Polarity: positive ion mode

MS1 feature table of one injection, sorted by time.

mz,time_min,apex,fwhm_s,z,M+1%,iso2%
587.518,16.95,2.2e1,3,-,-,-
391.285,16.96,4.2e1,3,-,-,-
593.444,16.96,2.0e1,3,-,-,-
259.160,16.96,9.1e0,6,-,-,-
952.582,16.97,4.9e1,4,-,-,-
690.697,16.97,2.4e1,4,-,-,-
663.631,16.97,9.1e0,5,-,-,-
561.509,16.98,2.1e1,4,-,-,-
211.174,16.99,4.4e1,5,-,-,-
209.158,16.99,2.5e1,4,-,-,-
342.420,17.00,6.2e1,3,-,-,-
698.648,17.00,5.3e1,5,-,-,-
384.353,17.00,4.4e1,3,-,-,-
212.200,17.00,4.3e1,3,-,-,-
1274.926,17.00,3.6e1,4,1,100,33
323.321,17.00,3.6e1,4,-,-,-
173.134,17.00,2.5e1,6,-,-,-
240.234,17.01,5.1e1,3,-,-,-
254.251,17.01,5.1e1,2,-,-,-
390.301,17.01,4.1e1,3,-,-,-
336.326,17.01,4.0e1,4,-,-,-
175.149,17.01,4.0e1,6,-,-,-
1274.896,17.01,3.9e1,4,-,-,-
282.278,17.01,3.5e1,4,-,-,-
221.178,17.01,3.1e1,4,-,-,-
975.564,17.01,3.0e1,6,-,-,-
583.485,17.01,1.1e1,3,-,-,-
193.161,17.01,5.3e1,5,-,-,-
249.175,17.01,3.6e1,5,-,-,-
198.191,17.01,3.2e1,4,-,-,-
242.215,17.01,2.5e1,4,-,-,-
377.334,17.01,2.1e1,4,-,-,-
244.197,17.01,1.8e1,4,-,-,-
385.347,17.01,1.3e1,4,-,-,-
632.589,17.02,2.6e1,3,-,-,-
681.694,17.02,1.6e1,3,-,-,-
1128.490,17.02,1.4e1,6,-,-,-
699.658,17.02,1.3e1,4,-,-,-
191.141,17.03,1.8e1,3,-,-,-
569.474,17.03,1.5e1,4,-,-,-
